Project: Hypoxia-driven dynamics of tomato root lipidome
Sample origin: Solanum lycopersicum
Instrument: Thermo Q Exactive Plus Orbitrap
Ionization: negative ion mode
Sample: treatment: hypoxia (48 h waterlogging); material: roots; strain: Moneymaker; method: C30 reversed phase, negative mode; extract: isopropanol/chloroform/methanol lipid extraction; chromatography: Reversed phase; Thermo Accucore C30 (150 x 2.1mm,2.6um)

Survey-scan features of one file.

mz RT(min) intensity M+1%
116.9237 18.27 7.6e4 -
210.8482 18.27 7.1e4 -
130.9277 18.30 2.4e5 -
714.5075 18.32 1.9e5 34
798.5567 18.32 5.3e4 -
113.0231 18.35 2.8e5 -
127.0388 18.35 1.1e5 -
145.0495 18.38 4.1e5 -
117.9177 18.38 4.1e5 -
158.8921 18.38 7.3e4 -
114.9327 18.40 5.0e5 -
870.6229 18.40 7.9e4 57
322.7978 18.40 7.6e4 -
112.9977 18.40 7.0e4 -
116.9313 18.40 6.1e4 -
160.9345 18.43 1.1e5 -
115.8791 18.43 1.0e5 -
158.9097 18.43 9.5e4 -
144.9164 18.43 6.7e4 -
116.8864 18.43 6.0e4 -
130.9277 18.46 3.1e5 -
102.9305 18.46 1.6e5 -
117.9237 18.46 1.5e5 -
101.9227 18.46 1.3e5 -
115.9153 18.46 1.1e5 -
332.8552 18.46 8.5e4 -
417.8758 18.46 6.4e4 -
100.9245 18.48 3.9e5 -
176.9124 18.48 2.8e5 -
461.4003 18.48 2.1e5 27
115.9235 18.48 9.9e4 -
338.8577 18.48 8.9e4 -
116.9314 18.48 6.9e4 -
828.5765 18.51 5.0e5 54
127.0387 18.51 9.1e4 -
200.8840 18.51 6.3e4 -
843.5944 18.54 7.8e4 -
744.5556 18.57 3.7e5 43
112.9804 18.57 2.2e5 -
113.0231 18.59 2.8e5 -
332.8267 18.59 1.0e5 -
782.5708 18.59 7.6e4 65
115.9241 18.62 8.8e4 -
111.0074 18.62 7.1e4 -
112.9803 18.65 1.8e5 -
709.5625 18.67 5.9e4 42
343.8524 18.70 8.2e4 -
341.8574 18.73 1.8e5 -
844.6522 18.75 2.5e5 50
846.6233 18.75 1.3e5 52
906.6442 18.75 7.3e4 51
609.5579 18.78 2.2e5 43
996.7059 18.78 1.1e5 74
100.9245 18.81 3.7e5 -
723.5350 18.81 1.4e5 43
677.5447 18.81 1.4e5 45
127.0387 18.81 8.0e4 -
115.9405 18.81 7.3e4 -
251.8853 18.81 6.0e4 -
144.9282 18.81 5.9e4 -
271.0161 18.83 5.2e4 -
213.9102 18.86 2.5e5 16
115.9151 18.86 1.1e5 -
116.9237 18.86 9.3e4 -
144.9161 18.86 6.4e4 -
144.9281 18.86 5.8e4 -
584.1391 18.86 5.7e4 -
304.8988 18.86 5.7e4 -
329.9017 18.86 5.2e4 -
874.6629 18.89 4.0e5 44
130.9277 18.89 2.9e5 -
765.5290 18.89 2.3e5 42
158.9674 18.89 9.6e4 -
214.9088 18.89 7.7e4 -
811.5192 18.89 6.0e4 -
812.5222 18.89 5.9e4 -
158.9812 18.92 1.1e5 -
115.9235 18.94 1.2e5 -
116.9314 18.94 8.2e4 -
136.8904 18.97 3.0e5 -
782.5708 18.97 3.0e5 41
157.9000 18.97 1.2e5 -
248.9604 18.97 1.2e5 -
206.8502 18.99 6.0e4 -
763.5154 18.99 6.0e4 -
150.8885 18.99 5.1e4 -
112.9454 19.05 1.9e5 -
158.9089 19.05 9.7e4 -
112.9976 19.05 9.2e4 -
112.9802 19.08 2.1e5 -
946.6908 19.08 1.2e5 54
849.5893 19.08 9.8e4 79
115.9148 19.08 9.7e4 -
728.5242 19.08 5.1e4 -
796.5865 19.10 1.2e5 48
158.9678 19.10 1.2e5 -
956.6133 19.10 9.1e4 78
529.4625 19.10 6.5e4 -
910.6232 19.10 6.4e4 64
100.9245 19.13 3.8e5 -
158.9814 19.13 1.2e5 -
159.0389 19.13 9.9e4 -
116.9680 19.13 7.1e4 -
144.9162 19.16 5.9e4 -
144.9782 19.18 5.5e4 -
113.0230 19.21 3.0e5 -
144.9294 19.21 5.7e4 -
643.1787 19.26 2.9e5 55
598.1913 19.26 1.6e5 32
668.5838 19.26 1.2e5 48
736.5712 19.26 1.2e5 -
782.5609 19.26 7.8e4 -
783.5643 19.26 7.5e4 -
190.9205 19.29 6.9e4 -
112.9802 19.32 1.9e5 -
100.9245 19.34 3.6e5 -
115.9607 19.37 8.6e4 -
158.9690 19.37 8.0e4 -
158.9897 19.37 6.3e4 -
144.9798 19.37 5.4e4 -
114.9327 19.40 5.2e5 -
113.0240 19.40 1.6e5 -
333.8560 19.40 1.4e5 -
159.0406 19.40 8.2e4 -
868.6084 19.40 8.0e4 60
146.9380 19.40 6.9e4 -
119.9334 19.40 5.2e4 -
146.9206 19.42 2.2e5 -
112.9458 19.42 1.9e5 -
115.8793 19.42 1.0e5 -
112.9976 19.42 9.2e4 -
158.9090 19.42 8.9e4 -
257.9085 19.42 8.3e4 -
629.1268 19.42 7.1e4 59
144.9162 19.42 6.2e4 -
144.8654 19.42 6.1e4 -
854.5917 19.45 4.9e5 54
130.9277 19.45 2.8e5 -
874.6631 19.45 2.3e5 62
115.9150 19.45 1.0e5 -
119.9230 19.45 9.9e4 -
158.8921 19.45 9.0e4 -
872.6379 19.45 7.6e4 79
116.9237 19.45 6.7e4 -
112.9802 19.51 2.2e5 -
884.6389 19.56 3.3e5 47
652.5870 19.59 1.5e5 46
798.5195 19.59 1.1e5 55
688.5657 19.59 6.8e4 -
116.9688 19.59 5.8e4 -
810.5776 19.59 5.5e4 -
158.8921 19.61 7.3e4 -
116.8871 19.67 5.5e4 -
216.8533 19.69 1.7e5 -
212.8491 19.72 9.2e4 -
577.4994 19.72 6.5e4 -
142.9801 19.75 9.3e4 -
158.9898 19.75 7.5e4 -
196.8538 19.77 6.8e4 -
208.8848 19.77 5.4e4 -
872.6387 19.80 3.0e5 51
112.9445 19.80 1.7e5 -
121.0282 19.83 2.8e5 -
851.6047 19.83 1.2e5 69
127.0388 19.83 9.9e4 -
856.6524 19.85 1.3e5 60
112.9802 19.91 2.2e5 -
826.5967 19.91 1.3e5 58
158.9686 19.91 9.0e4 -
914.6131 19.91 5.8e4 -
116.9237 19.94 6.7e4 -
209.8494 19.94 6.5e4 -
858.6654 19.94 5.2e4 -
113.0240 19.99 1.6e5 -
198.8637 19.99 6.3e4 -
784.5864 20.02 3.3e5 52
130.9277 20.02 2.6e5 -
144.9787 20.02 5.9e4 -
998.7220 20.04 3.8e5 61
723.5778 20.07 8.4e4 -
769.5842 20.07 5.9e4 -
127.0388 20.12 9.6e4 -
972.7059 20.15 6.2e4 71
114.9327 20.18 4.5e5 -
158.8921 20.18 8.4e4 -
332.8266 20.20 1.1e5 -
284.8671 20.23 5.4e4 -
115.9235 20.26 1.1e5 -
158.8919 20.26 7.3e4 -
856.6520 20.26 7.0e4 62
116.8871 20.26 5.4e4 -
224.8799 20.28 2.4e5 -
112.9803 20.28 2.1e5 -
190.8876 20.28 2.0e5 -
156.8938 20.28 1.9e5 -
218.8775 20.28 1.8e5 -
118.9351 20.28 1.7e5 -
860.6387 20.28 1.6e5 50
146.9266 20.28 1.5e5 -
189.8882 20.28 8.9e4 -
112.9977 20.28 8.7e4 -
186.8872 20.28 8.6e4 -
214.9088 20.28 6.3e4 -
194.8826 20.28 5.3e4 -
193.0377 20.28 5.3e4 -
159.8929 20.31 1.6e5 -
228.9054 20.31 1.6e5 -
115.9155 20.31 1.1e5 -
115.9150 20.31 1.0e5 -
221.0815 20.31 5.1e4 -
712.6102 20.34 2.7e5 50
112.9446 20.34 1.8e5 -
322.7977 20.34 8.3e4 -
780.5977 20.36 2.2e5 48
826.5875 20.36 1.7e5 62
206.8827 20.36 9.8e4 -
294.9503 20.36 5.1e4 -
192.8897 20.39 9.3e4 -
288.8650 20.39 5.4e4 -
187.8881 20.42 1.4e5 -
856.6072 20.42 1.3e5 65
159.0391 20.42 9.6e4 -
483.1956 20.42 8.9e4 -
116.9680 20.42 6.8e4 -
114.9327 20.44 5.2e5 -
100.9245 20.44 4.4e5 -
130.9277 20.44 2.8e5 -
826.6325 20.44 7.1e4 35
144.9164 20.44 6.9e4 -
383.2593 20.47 4.2e5 -
160.9173 20.47 3.2e5 -
158.9817 20.47 1.3e5 -
184.8890 20.47 1.3e5 -
782.5250 20.47 1.1e5 44
115.9153 20.47 1.0e5 -
176.9124 20.47 9.2e4 -
134.9264 20.47 8.4e4 -
416.2275 20.47 6.1e4 -
636.5936 20.47 6.1e4 -
144.9290 20.47 5.5e4 -
543.4782 20.50 1.7e5 39
128.9273 20.50 1.6e5 -
134.9206 20.53 1.7e5 -
842.6704 20.53 9.7e4 39
672.5701 20.53 6.5e4 -
144.8660 20.53 6.2e4 -
407.1688 20.55 1.4e5 -
158.9675 20.55 1.1e5 -
115.9159 20.58 9.6e4 -
116.9237 20.58 8.4e4 -
700.6101 20.61 1.5e5 52
768.5973 20.61 1.4e5 35
814.5874 20.61 1.4e5 66
956.6653 20.61 1.2e5 50
115.9237 20.61 1.2e5 -
878.6502 20.61 5.8e4 -
144.9280 20.61 5.8e4 -
737.5941 20.63 2.7e5 53
783.5995 20.63 2.0e5 43
112.9456 20.63 1.9e5 -
158.9098 20.63 1.1e5 -
115.8791 20.63 1.0e5 -
116.8859 20.63 6.7e4 -
165.0400 20.63 5.1e4 -
158.9690 20.66 1.0e5 -
879.6352 20.69 1.6e5 69
239.0595 20.69 5.3e4 -
117.9177 20.71 4.0e5 -
898.6547 20.71 1.5e5 41
764.6132 20.71 6.6e4 -
870.6228 20.74 2.7e5 45
853.6195 20.74 7.4e4 72
712.6099 20.77 2.4e5 51
826.5876 20.77 2.2e5 66
158.9816 20.77 1.1e5 -
780.5974 20.79 2.3e5 42
221.8784 20.79 1.9e5 -
112.9977 20.82 6.9e4 -
113.0239 20.85 2.0e5 -
158.8921 20.85 7.2e4 -
113.0228 20.88 3.0e5 -
772.5870 20.88 1.3e5 56
127.0387 20.88 8.4e4 -
112.9805 20.90 2.2e5 -
810.6003 20.90 9.1e4 59
158.9898 20.90 6.8e4 -
597.1888 20.96 3.2e5 -
551.1988 20.96 2.9e5 29
248.9603 20.96 1.3e5 -
763.6094 20.96 8.0e4 -
146.9222 20.98 2.4e5 -
299.9192 21.01 6.5e4 -
840.6130 21.01 5.7e4 73
112.9459 21.04 1.9e5 -
115.9605 21.04 8.3e4 -
115.9233 21.04 7.8e4 -
144.9161 21.04 5.8e4 -
872.6836 21.09 3.4e5 41
527.4470 21.09 2.4e5 44
139.0025 21.09 1.2e5 -
867.6361 21.09 1.1e5 64
115.9148 21.09 8.6e4 -
116.9237 21.09 7.4e4 -
940.6698 21.09 7.0e4 -
975.7241 21.12 7.4e4 -
260.9163 21.12 6.8e4 -
330.8571 21.15 9.1e4 -
158.8920 21.15 7.7e4 -
798.6020 21.15 7.5e4 57
629.1268 21.15 7.5e4 41
274.8959 21.15 5.5e4 -
136.8904 21.17 1.8e5 -
259.9007 21.17 1.6e5 -
157.9000 21.17 1.1e5 -
256.9063 21.17 7.6e4 -
144.9164 21.17 6.4e4 -
751.5668 21.17 5.8e4 -
902.6941 21.20 5.0e5 55
117.9177 21.20 4.4e5 -
200.8582 21.20 3.3e5 -
219.8782 21.20 3.2e5 -
216.8791 21.20 2.9e5 -
637.5891 21.20 1.5e5 38
583.1363 21.20 1.4e5 33
334.8547 21.20 1.1e5 -
115.9151 21.20 1.0e5 -
201.8584 21.20 9.9e4 -
158.9112 21.20 6.3e4 -
705.5764 21.20 6.0e4 -
116.9690 21.20 5.8e4 -
144.9285 21.20 5.6e4 -
130.9277 21.23 2.6e5 -
158.9813 21.23 1.2e5 -
161.8930 21.23 9.7e4 -
135.8936 21.23 7.9e4 -
116.9315 21.23 7.6e4 -
100.9447 21.23 6.6e4 -
696.6153 21.25 2.7e5 47
437.2058 21.25 2.4e5 29
764.6025 21.25 1.9e5 59
338.8577 21.25 7.0e4 -
824.6184 21.28 7.2e4 55
679.5673 21.28 5.4e4 -
112.9805 21.33 2.2e5 -
212.8490 21.33 7.7e4 -
111.0074 21.33 7.5e4 -
220.8770 21.36 3.1e5 -
127.0388 21.36 9.5e4 -
332.8554 21.36 8.6e4 -
714.6251 21.36 7.1e4 -
828.6028 21.36 5.6e4 -
159.0391 21.39 9.5e4 -
115.9594 21.39 9.4e4 -
782.6132 21.39 5.4e4 57
974.7224 21.41 2.8e5 71
115.9151 21.41 9.0e4 -
984.6450 21.44 1.6e5 71
938.6553 21.44 1.3e5 46
752.6025 21.49 1.7e5 53
684.6150 21.52 4.9e5 43
879.6362 21.52 5.6e4 -
726.6260 21.52 5.3e4 -
146.9223 21.55 2.4e5 -
947.5313 21.55 7.1e4 81
112.9800 21.58 1.9e5 -
896.6389 21.60 5.1e4 71
144.9167 21.63 5.4e4 -
810.5925 21.66 3.5e5 58
113.0235 21.66 2.8e5 -
188.8871 21.68 1.3e5 -
338.8577 21.68 6.0e4 -
343.8526 21.68 5.7e4 -
116.9220 21.68 5.3e4 -
200.8582 21.71 3.1e5 -
336.8558 21.71 1.6e5 -
199.8504 21.71 1.2e5 -
900.6706 21.71 1.1e5 -
330.8570 21.71 1.0e5 -
160.9345 21.71 8.2e4 -
882.6233 21.71 7.8e4 -
201.8584 21.71 7.4e4 -
259.9007 21.74 1.5e5 -
248.9604 21.74 1.4e5 -
332.8267 21.74 8.2e4 -
119.9230 21.74 6.5e4 -
322.7978 21.74 6.2e4 -
144.9163 21.74 5.5e4 -
112.9801 21.76 2.4e5 -
902.6947 21.76 1.5e5 49
303.8985 21.76 1.2e5 -
333.8560 21.76 9.6e4 -
115.9151 21.76 8.0e4 -
335.8562 21.76 6.9e4 -
112.9461 21.79 1.7e5 -
160.8916 21.79 1.6e5 -
204.8820 21.79 7.4e4 -
115.9608 21.79 7.1e4 -
159.0410 21.79 6.9e4 -
116.8869 21.79 5.3e4 -
222.8778 21.82 4.6e5 -
